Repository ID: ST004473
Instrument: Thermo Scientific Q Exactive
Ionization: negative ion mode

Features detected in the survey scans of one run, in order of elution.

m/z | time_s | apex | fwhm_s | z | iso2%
123.989 | 553 | 4.4e4 | 10 | - | -
399.142 | 553 | 4.0e4 | 10 | - | -
112.052 | 555 | 3.9e5 | 32 | - | -
332.145 | 555 | 2.9e5 | 32 | - | -
221.093 | 555 | 8.7e4 | 10 | - | -
318.055 | 555 | 8.0e4 | 13 | - | -
130.106 | 555 | 6.9e4 | 17 | - | -
131.072 | 555 | 6.9e4 | 13 | - | -
208.935 | 555 | 6.7e4 | 13 | - | -
87.020 | 555 | 5.2e4 | 31 | - | -
145.087 | 555 | 4.4e4 | 21 | - | -
196.025 | 555 | 4.3e4 | 4 | - | -
171.083 | 555 | 4.1e4 | 10 | - | -
123.009 | 555 | 3.8e4 | 76 | - | -
131.138 | 556 | 1.8e5 | 8 | - | -
147.946 | 556 | 5.8e4 | 21 | - | -
130.041 | 557 | 3.6e5 | 7 | - | -
222.937 | 557 | 6.0e4 | 57 | - | -
215.129 | 557 | 4.5e4 | 14 | - | -
165.019 | 559 | 6.1e4 | 18 | - | -
97.029 | 559 | 4.1e4 | 30 | - | -
157.050 | 560 | 4.4e4 | 34 | - | -
95.010 | 560 | 3.9e4 | 35 | - | -
213.014 | 560 | 3.8e4 | 21 | - | -
145.050 | 562 | 6.9e4 | 28 | - | -
180.926 | 563 | 8.0e4 | 14 | - | -
204.913 | 563 | 5.1e4 | 21 | - | -
98.949 | 563 | 3.8e4 | 25 | - | -
157.098 | 564 | 1.5e5 | 14 | - | -
270.942 | 564 | 9.9e4 | 24 | - | -
141.070 | 566 | 1.5e5 | 9 | - | -
246.981 | 566 | 1.3e5 | 71 | - | -
256.996 | 566 | 5.3e4 | 17 | - | -
294.904 | 566 | 5.1e4 | 16 | - | -
74.962 | 566 | 4.4e4 | 41 | - | -
162.960 | 567 | 2.4e5 | 74 | - | -
188.939 | 567 | 1.4e5 | 70 | - | -
136.892 | 567 | 9.7e4 | 23 | - | -
280.957 | 567 | 3.7e4 | 13 | - | -
134.895 | 569 | 3.0e5 | 17 | - | -
101.981 | 569 | 6.1e4 | 20 | - | -
204.971 | 570 | 2.2e5 | 71 | - | -
228.932 | 570 | 1.7e5 | 20 | - | -
123.989 | 570 | 9.4e4 | 18 | - | -
286.974 | 570 | 5.8e4 | 21 | - | -
246.898 | 570 | 5.1e4 | 24 | - | -
244.906 | 570 | 3.8e4 | 16 | - | -
310.935 | 570 | 3.8e4 | 18 | - | -
122.033 | 572 | 2.3e5 | 606 | - | -
131.071 | 572 | 7.9e4 | 31 | - | -
158.939 | 572 | 7.5e4 | 7 | - | -
328.984 | 572 | 4.4e4 | 20 | - | -
213.015 | 572 | 4.3e4 | 11 | - | -
182.923 | 572 | 4.3e4 | 16 | - | -
219.077 | 573 | 1.1e5 | 17 | - | -
150.017 | 573 | 5.5e4 | 14 | - | -
140.963 | 574 | 1.5e5 | 15 | - | -
265.075 | 574 | 1.4e5 | 177 | - | -
117.056 | 574 | 1.0e5 | 78 | - | -
235.072 | 574 | 6.9e4 | 27 | - | -
174.056 | 574 | 6.8e4 | 20 | - | -
136.991 | 574 | 6.1e4 | 21 | - | -
137.027 | 574 | 4.0e4 | 9 | - | -
281.249 | 576 | 3.0e5 | 42 | 1 | -
265.148 | 576 | 8.2e4 | 18 | - | -
121.014 | 576 | 7.0e4 | 21 | - | -
389.128 | 576 | 6.7e4 | 13 | - | -
319.097 | 576 | 6.3e4 | 7 | - | -
155.071 | 576 | 6.2e4 | 23 | - | -
248.024 | 576 | 6.0e4 | 8 | - | -
121.944 | 576 | 5.2e4 | 24 | - | -
248.057 | 576 | 3.8e4 | 11 | - | -
308.045 | 577 | 3.0e5 | 17 | - | -
252.083 | 577 | 2.3e5 | 13 | - | -
276.044 | 577 | 1.9e5 | 15 | - | -
317.140 | 577 | 1.3e5 | 8 | - | -
294.094 | 577 | 1.1e5 | 15 | - | -
323.156 | 577 | 9.3e4 | 11 | - | -
448.196 | 577 | 9.1e4 | 10 | - | -
299.138 | 577 | 9.0e4 | 10 | - | -
136.863 | 577 | 8.1e4 | 8 | - | -
342.016 | 577 | 7.2e4 | 18 | - | -
112.999 | 577 | 5.5e4 | 37 | - | -
134.973 | 577 | 4.9e4 | 20 | - | -
198.075 | 577 | 4.7e4 | 10 | - | -
334.086 | 577 | 4.6e4 | 6 | - | -
317.102 | 579 | 1.7e5 | 13 | - | -
128.072 | 579 | 1.4e5 | 37 | - | -
359.150 | 579 | 1.4e5 | 13 | - | -
318.055 | 579 | 9.8e4 | 15 | - | -
190.043 | 579 | 9.5e4 | 15 | - | -
365.167 | 579 | 8.2e4 | 8 | - | -
115.921 | 579 | 6.9e4 | 11 | - | -
122.025 | 579 | 6.8e4 | 77 | - | -
179.038 | 580 | 4.1e5 | 52 | 1 | -
214.070 | 580 | 2.9e5 | 17 | - | -
105.989 | 580 | 2.9e5 | 11 | - | -
246.066 | 580 | 2.7e5 | 18 | - | -
188.046 | 580 | 2.6e5 | 15 | - | -
272.099 | 580 | 2.0e5 | 17 | - | -
228.064 | 580 | 1.9e5 | 17 | - | -
325.184 | 580 | 1.2e5 | 17 | - | -
138.988 | 580 | 9.9e4 | 17 | - | -
148.952 | 580 | 7.0e4 | 33 | - | -
399.143 | 580 | 6.9e4 | 6 | - | -
297.244 | 580 | 6.7e4 | 24 | - | -
117.929 | 580 | 6.6e4 | 31 | - | -
89.926 | 580 | 6.0e4 | 11 | - | -
312.038 | 580 | 5.9e4 | 18 | - | -
250.112 | 580 | 5.1e4 | 14 | - | -
128.082 | 580 | 5.0e4 | 24 | - | -
294.179 | 580 | 4.7e4 | 10 | - | -
145.098 | 580 | 4.6e4 | 27 | - | -
204.055 | 581 | 1.9e5 | 18 | - | -
268.122 | 581 | 1.6e5 | 14 | - | -
141.070 | 581 | 1.6e5 | 21 | - | -
246.028 | 581 | 1.4e5 | 14 | - | -
113.055 | 581 | 1.0e5 | 146 | - | -
171.083 | 581 | 6.1e4 | 13 | - | -
307.047 | 581 | 5.4e4 | 13 | - | -
118.051 | 581 | 5.1e4 | 11 | - | -
370.079 | 581 | 4.4e4 | 22 | - | -
190.108 | 581 | 4.3e4 | 14 | - | -
212.189 | 581 | 4.1e4 | 15 | - | -
211.992 | 581 | 3.8e4 | 18 | - | -
138.056 | 581 | 3.6e4 | 14 | - | -
126.020 | 583 | 6.0e4 | 35 | - | -
343.172 | 583 | 4.8e4 | 8 | - | -
121.944 | 583 | 4.6e4 | 16 | - | -
270.027 | 583 | 3.8e4 | 18 | - | -
215.010 | 584 | 5.5e4 | 82 | - | -
154.062 | 584 | 3.7e4 | 56 | - | -
131.071 | 586 | 9.8e4 | 104 | - | -
141.092 | 586 | 8.8e4 | 110 | - | -
328.069 | 586 | 8.6e4 | 15 | - | -
114.936 | 586 | 5.5e4 | 10 | - | -
310.042 | 586 | 5.0e4 | 15 | - | -
257.240 | 586 | 4.0e4 | 13 | - | -
459.126 | 586 | 3.6e4 | 14 | - | -
175.984 | 587 | 9.9e4 | 31 | - | -
286.974 | 587 | 7.5e4 | 33 | - | -
294.904 | 587 | 5.3e4 | 36 | - | -
215.129 | 587 | 5.2e4 | 16 | - | -
158.939 | 588 | 7.4e4 | 14 | - | -
92.975 | 588 | 6.6e4 | 49 | - | -
145.087 | 588 | 4.2e4 | 8 | - | -
216.900 | 588 | 4.0e4 | 27 | - | -
140.963 | 590 | 1.7e5 | 14 | - | -
155.108 | 590 | 5.7e4 | 110 | - | -
76.012 | 590 | 4.3e4 | 28 | - | -
120.987 | 590 | 4.1e4 | 27 | - | -
133.050 | 591 | 1.3e5 | 34 | - | -
301.121 | 591 | 8.4e4 | 16 | - | -
220.945 | 591 | 4.8e4 | 34 | - | -
145.070 | 591 | 3.7e4 | 37 | - | -
145.971 | 591 | 3.6e4 | 37 | - | -
112.986 | 593 | 2.7e5 | 103 | - | -
213.015 | 593 | 4.4e4 | 26 | - | -
103.004 | 594 | 4.4e4 | 37 | - | -
220.996 | 595 | 8.6e4 | 31 | - | -
235.974 | 595 | 8.0e4 | 55 | - | -
105.989 | 597 | 3.8e5 | 44 | - | -
140.964 | 597 | 1.4e5 | 10 | - | -
306.033 | 597 | 8.5e4 | 17 | - | -
149.041 | 597 | 7.3e4 | 17 | - | -
270.039 | 597 | 6.8e4 | 19 | - | -
346.026 | 597 | 4.3e4 | 17 | - | -
216.902 | 597 | 4.0e4 | 14 | - | -
359.973 | 597 | 3.7e4 | 17 | - | -
77.015 | 598 | 1.5e5 | 89 | - | -
149.043 | 598 | 1.4e5 | 21 | - | -
100.040 | 598 | 1.2e5 | 33 | - | -
126.020 | 598 | 9.4e4 | 34 | - | -
222.012 | 598 | 8.3e4 | 21 | - | -
294.001 | 598 | 7.9e4 | 17 | - | -
232.026 | 598 | 7.2e4 | 33 | - | -
99.009 | 598 | 6.8e4 | 107 | - | -
326.001 | 598 | 6.5e4 | 20 | - | -
244.032 | 598 | 5.6e4 | 17 | - | -
283.029 | 598 | 3.6e4 | 31 | - | -
233.021 | 600 | 2.5e5 | 20 | - | -
319.077 | 600 | 1.6e5 | 17 | - | -
324.006 | 600 | 1.4e5 | 20 | - | -
208.000 | 600 | 3.8e4 | 20 | - | -
336.011 | 600 | 3.6e4 | 19 | - | -
148.102 | 601 | 2.2e5 | 16 | - | -
141.071 | 601 | 1.7e5 | 19 | - | -
188.036 | 601 | 1.4e5 | 33 | - | -
264.022 | 601 | 6.2e4 | 19 | - | -
144.030 | 603 | 2.0e5 | 33 | - | -
148.101 | 603 | 1.9e5 | 20 | - | -
206.002 | 603 | 1.3e5 | 20 | - | -
115.004 | 604 | 1.5e5 | 10 | - | -
290.056 | 604 | 5.0e4 | 20 | - | -
280.957 | 604 | 4.2e4 | 33 | - | -
236.971 | 605 | 1.5e5 | 45 | - | -
123.989 | 605 | 1.0e5 | 47 | - | -
299.006 | 605 | 9.0e4 | 28 | - | -
94.005 | 605 | 9.0e4 | 105 | - | -
240.964 | 605 | 5.8e4 | 34 | - | -
207.945 | 605 | 4.8e4 | 27 | - | -
322.968 | 605 | 3.9e4 | 27 | - | -
234.976 | 607 | 4.4e5 | 50 | - | -
202.026 | 607 | 1.4e5 | 31 | - | -
143.991 | 607 | 1.1e5 | 65 | - | -
256.996 | 607 | 8.3e4 | 30 | - | -
222.915 | 607 | 5.0e4 | 26 | - | -
179.035 | 607 | 3.8e4 | 13 | - | -
204.913 | 608 | 5.0e4 | 46 | - | -
156.943 | 608 | 4.3e4 | 19 | - | -
181.009 | 611 | 3.4e5 | 78 | - | -
129.019 | 611 | 1.0e5 | 12 | - | -
159.015 | 611 | 5.6e4 | 34 | - | -
153.092 | 611 | 4.7e4 | 9 | - | -
146.046 | 611 | 4.1e4 | 10 | - | -
223.025 | 611 | 4.0e4 | 6 | - | -
174.105 | 613 | 4.2e5 | 9 | - | -
90.971 | 613 | 3.7e5 | 13 | - | -
132.982 | 613 | 3.4e5 | 31 | - | -
254.171 | 613 | 2.4e5 | 9 | - | -
199.098 | 613 | 2.2e5 | 7 | - | -
297.157 | 613 | 2.2e5 | 9 | - | -
201.113 | 613 | 1.4e5 | 9 | - | -
132.030 | 613 | 1.3e5 | 10 | - | -
144.975 | 613 | 9.9e4 | 17 | - | -
380.164 | 613 | 9.2e4 | 9 | - | -
361.156 | 613 | 8.3e4 | 9 | - | -
156.121 | 613 | 6.3e4 | 9 | - | -
327.916 | 613 | 5.2e4 | 10 | - | -
197.082 | 613 | 4.8e4 | 10 | - | -
320.142 | 613 | 4.4e4 | 6 | - | -
122.968 | 613 | 3.8e4 | 24 | - | -
221.951 | 614 | 3.2e5 | 12 | - | -
237.092 | 614 | 2.5e5 | 7 | - | -
134.061 | 614 | 1.3e5 | 10 | - | -
94.030 | 614 | 9.9e4 | 14 | - | -
261.944 | 614 | 7.8e4 | 12 | - | -
176.093 | 614 | 7.2e4 | 12 | - | -
108.029 | 614 | 7.2e4 | 14 | - | -
112.937 | 614 | 5.9e4 | 10 | - | -
96.960 | 614 | 5.7e4 | 9 | - | -
152.072 | 614 | 4.8e4 | 9 | - | -
182.010 | 614 | 4.3e4 | 7 | - | -
315.910 | 614 | 3.6e4 | 9 | - | -
171.066 | 615 | 3.1e5 | 7 | - | -
130.039 | 615 | 3.1e5 | 17 | - | -
221.067 | 615 | 2.4e5 | 7 | - | -
127.077 | 615 | 1.8e5 | 9 | - | -
116.035 | 615 | 1.6e5 | 10 | - | -
108.022 | 615 | 1.6e5 | 9 | - | -
105.019 | 615 | 1.5e5 | 10 | - | -
135.030 | 615 | 9.1e4 | 17 | - | -
173.057 | 615 | 9.0e4 | 7 | - | -
142.996 | 615 | 8.8e4 | 77 | - | -
171.041 | 615 | 8.6e4 | 7 | - | -
182.057 | 615 | 8.6e4 | 6 | - | -
343.072 | 615 | 7.4e4 | 7 | - | -
259.057 | 615 | 7.2e4 | 7 | - | -
218.044 | 615 | 6.3e4 | 9 | - | -
192.061 | 615 | 6.0e4 | 7 | - | -
109.029 | 615 | 5.9e4 | 10 | - | -
217.108 | 615 | 5.8e4 | 7 | - | -
112.040 | 615 | 5.6e4 | 24 | - | -
285.135 | 615 | 5.2e4 | 7 | - | -
213.077 | 615 | 5.1e4 | 7 | - | -
159.041 | 615 | 5.0e4 | 6 | - | -
215.093 | 615 | 4.9e4 | 14 | - | -
315.114 | 615 | 4.9e4 | 6 | - | -
130.041 | 615 | 4.9e4 | 12 | - | -
201.077 | 615 | 4.5e4 | 26 | - | -
281.039 | 615 | 4.2e4 | 9 | - | -
241.108 | 615 | 4.2e4 | 9 | - | -
243.124 | 615 | 3.9e4 | 10 | - | -
348.140 | 617 | 3.0e5 | 7 | - | -
117.929 | 617 | 2.0e5 | 12 | - | -
99.926 | 617 | 1.2e5 | 16 | - | -
195.906 | 617 | 1.0e5 | 20 | - | -
114.934 | 617 | 9.4e4 | 12 | - | -
224.057 | 617 | 8.9e4 | 9 | - | -
272.883 | 617 | 5.5e4 | 19 | - | -
283.142 | 617 | 5.2e4 | 7 | - | -
118.927 | 617 | 5.1e4 | 13 | - | -
115.921 | 617 | 4.9e4 | 24 | - | -
157.050 | 617 | 4.8e4 | 43 | - | -
189.077 | 617 | 4.7e4 | 26 | - | -
139.043 | 617 | 4.5e4 | 7 | - | -
192.911 | 617 | 4.4e4 | 14 | - | -
221.093 | 617 | 3.8e4 | 7 | - | -
195.974 | 617 | 3.8e4 | 12 | - | -
173.082 | 618 | 2.2e5 | 9 | - | -
136.892 | 618 | 1.9e5 | 13 | - | -
160.089 | 618 | 1.2e5 | 9 | - | -
135.895 | 618 | 6.6e4 | 13 | - | -
240.155 | 618 | 4.6e4 | 7 | - | -
81.046 | 618 | 4.3e4 | 19 | - | -
72.993 | 620 | 1.1e5 | 69 | - | -
147.987 | 621 | 1.0e5 | 6 | - | -
235.072 | 623 | 1.6e5 | 10 | - | -
122.072 | 623 | 6.7e4 | 9 | - | -
166.062 | 624 | 6.7e4 | 13 | - | -
313.120 | 626 | 2.6e5 | 10 | 1 | -
130.135 | 626 | 2.5e5 | 46 | - | -
432.084 | 626 | 6.4e4 | 13 | - | -
145.014 | 627 | 2.3e5 | 13 | - | -
236.953 | 627 | 8.5e4 | 33 | - | -
94.951 | 627 | 5.5e4 | 20 | - | -
124.007 | 628 | 4.4e5 | 9 | - | -
251.097 | 628 | 7.5e4 | 14 | - | -
281.108 | 630 | 3.0e5 | 13 | 1 | -
107.050 | 630 | 1.9e5 | 17 | - | -
276.055 | 630 | 1.9e5 | 14 | - | -
406.108 | 630 | 1.2e5 | 17 | - | -
162.056 | 630 | 8.1e4 | 16 | - | -
236.002 | 630 | 4.7e4 | 14 | - | -
249.981 | 630 | 4.4e4 | 13 | - | -
366.150 | 630 | 4.4e4 | 14 | - | -
136.077 | 630 | 4.2e4 | 16 | - | -
181.064 | 631 | 3.6e5 | 13 | 1 | 21
112.052 | 631 | 3.5e5 | 61 | - | -
238.025 | 631 | 3.3e5 | 19 | 1 | 35
399.097 | 631 | 2.5e5 | 11 | 1 | -
356.029 | 631 | 1.7e5 | 14 | 1 | 45
134.061 | 631 | 1.7e5 | 13 | - | -
789.235 | 631 | 1.2e5 | 11 | 1 | -
216.043 | 631 | 1.1e5 | 10 | - | -
278.044 | 631 | 8.4e4 | 19 | - | -
119.947 | 631 | 8.1e4 | 60 | - | -
468.100 | 631 | 7.3e4 | 16 | - | -
417.060 | 631 | 7.0e4 | 10 | - | -
218.022 | 631 | 6.8e4 | 26 | - | -
421.079 | 631 | 6.2e4 | 19 | - | -
279.992 | 631 | 5.9e4 | 10 | - | -
99.047 | 631 | 5.7e4 | 111 | - | -
278.035 | 631 | 5.7e4 | 14 | - | -
133.053 | 631 | 4.5e4 | 8 | - | -
250.982 | 631 | 4.4e4 | 19 | - | -
609.163 | 631 | 3.7e4 | 13 | - | -
354.032 | 633 | 1.8e5 | 13 | - | -
441.081 | 633 | 1.1e5 | 14 | - | -
602.153 | 633 | 6.3e4 | 11 | - | -
236.024 | 634 | 5.8e4 | 19 | - | -
235.954 | 635 | 1.3e5 | 26 | - | -
427.086 | 635 | 1.0e5 | 23 | - | -
130.136 | 635 | 9.2e4 | 10 | - | -
186.104 | 635 | 6.6e4 | 114 | - | -
80.917 | 635 | 3.6e4 | 58 | - | -
196.994 | 637 | 1.4e5 | 66 | - | -
278.001 | 637 | 1.1e5 | 21 | - | -
608.160 | 637 | 8.7e4 | 17 | - | -
198.954 | 637 | 7.5e4 | 74 | - | -
208.935 | 637 | 6.9e4 | 27 | - | -
180.144 | 638 | 4.3e5 | 18 | - | -
245.043 | 641 | 3.4e5 | 7 | - | -
284.052 | 641 | 2.8e5 | 34 | 1 | -
344.073 | 641 | 9.8e4 | 30 | - | -
159.066 | 641 | 9.8e4 | 17 | - | -
366.055 | 641 | 3.6e4 | 27 | - | -
420.105 | 643 | 6.8e4 | 11 | - | -
94.951 | 643 | 6.5e4 | 34 | - | -
348.006 | 643 | 6.0e4 | 33 | - | -
324.044 | 643 | 4.8e4 | 27 | - | -
560.166 | 643 | 4.4e4 | 13 | - | -
308.013 | 644 | 1.6e5 | 23 | 1 | -
242.041 | 644 | 1.3e5 | 24 | - | -
179.990 | 647 | 1.5e5 | 13 | - | -
260.007 | 647 | 6.2e4 | 24 | - | -
379.091 | 648 | 6.5e4 | 17 | - | -
107.036 | 648 | 5.7e4 | 11 | - | -
91.030 | 648 | 5.0e4 | 14 | - | -
534.152 | 648 | 4.9e4 | 20 | - | -
96.985 | 648 | 4.4e4 | 77 | - | -
94.951 | 651 | 7.1e4 | 10 | - | -
80.012 | 651 | 5.5e4 | 31 | - | -
397.102 | 651 | 5.0e4 | 13 | - | -
258.921 | 651 | 4.9e4 | 28 | - | -
77.969 | 651 | 3.6e4 | 41 | - | -
212.060 | 653 | 3.8e5 | 16 | 1 | -
292.034 | 653 | 3.3e5 | 16 | 1 | 32
200.054 | 653 | 2.3e5 | 17 | - | -
125.899 | 653 | 1.4e5 | 17 | - | -
351.087 | 653 | 9.9e4 | 10 | - | -
120.016 | 653 | 8.9e4 | 69 | - | -
122.022 | 653 | 8.4e4 | 27 | - | -
232.012 | 653 | 7.8e4 | 16 | - | -
120.020 | 653 | 7.6e4 | 54 | - | -
134.865 | 653 | 7.3e4 | 14 | - | -
161.045 | 653 | 6.9e4 | 16 | - | -
121.014 | 653 | 6.1e4 | 44 | - | -
166.957 | 653 | 4.9e4 | 31 | - | -
258.083 | 653 | 4.2e4 | 8 | - | -
255.133 | 654 | 4.1e5 | 11 | 1 | -
349.092 | 654 | 2.7e5 | 11 | - | -
125.900 | 654 | 1.8e5 | 18 | - | -
289.070 | 654 | 1.4e5 | 13 | - | -
233.151 | 654 | 1.3e5 | 11 | - | -
238.067 | 654 | 7.6e4 | 16 | - | -
190.040 | 654 | 7.0e4 | 17 | - | -
214.049 | 654 | 6.2e4 | 17 | - | -
127.897 | 654 | 6.1e4 | 18 | - | -
291.066 | 654 | 5.8e4 | 8 | - | -
